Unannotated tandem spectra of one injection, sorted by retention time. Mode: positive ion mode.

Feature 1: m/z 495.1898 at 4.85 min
strong (>30%): 195.0417 439.1281 495.1900
medium (5-30%): 127.0154 165.0310 181.0260 211.0729 245.0937 313.1197 369.1845

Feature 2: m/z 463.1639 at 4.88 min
strong (>30%): 407.0964
medium (5-30%): 274.9266 351.1031
weak (<5%): 147.1295 179.0585 189.0547 245.1094 253.0947 408.2350 445.3344

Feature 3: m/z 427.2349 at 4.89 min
strong (>30%): 185.1256 269.1245 315.2468 367.0860 410.3297
medium (5-30%): 128.9902 203.2031 297.2461 329.3624 368.8312

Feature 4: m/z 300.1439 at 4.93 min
strong (>30%): 282.2862 283.2257
medium (5-30%): 244.2255 246.2354 254.2400 258.1187 264.1500 265.2841 268.1565 281.2089

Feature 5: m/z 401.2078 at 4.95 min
strong (>30%): 188.9853 245.0398
medium (5-30%): 241.0173 301.1390 345.0914
weak (<5%): 101.1038 300.2167 343.1620 383.3096

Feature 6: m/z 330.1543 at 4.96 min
strong (>30%): 186.0693 270.2074 294.1354 311.2436 312.2096 313.2120
medium (5-30%): 258.1992 268.2517 276.3092 292.1829

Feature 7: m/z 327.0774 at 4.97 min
strong (>30%): 133.1316 251.0019 253.1871 271.2015 309.0508
medium (5-30%): 116.0983 177.0896 267.1103 290.9582 310.1570

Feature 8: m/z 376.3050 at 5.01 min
strong (>30%): 151.0780 341.2847
medium (5-30%): 280.2669 316.3011 318.2404 358.2747 359.2512
weak (<5%): 133.0666 261.1227 340.1459

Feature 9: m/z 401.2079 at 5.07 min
strong (>30%): 188.9838 245.0510
medium (5-30%): 241.0950 301.1838 345.1629
weak (<5%): 83.0937 246.0211 343.1325 344.1338 383.2368

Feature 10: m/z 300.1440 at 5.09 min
strong (>30%): 90.0131 244.1421 282.1105 283.1178
medium (5-30%): 198.8234 240.1597 240.9200 254.1788 258.1465 271.0434

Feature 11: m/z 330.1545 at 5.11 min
strong (>30%): 120.0578 186.1396 270.2155 292.1857 294.2734 311.3231 312.2730 313.2408
medium (5-30%): 145.0503 258.0670

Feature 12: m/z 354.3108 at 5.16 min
strong (>30%): 103.0751 142.9384 318.2395
medium (5-30%): 124.0124 131.0128 140.9489 173.1149 183.0932 267.0024 316.2234

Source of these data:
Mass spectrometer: LTQ Velos ETD
Method: lipidomics LC-MS/MS positive mode
Run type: pooled QC
Project: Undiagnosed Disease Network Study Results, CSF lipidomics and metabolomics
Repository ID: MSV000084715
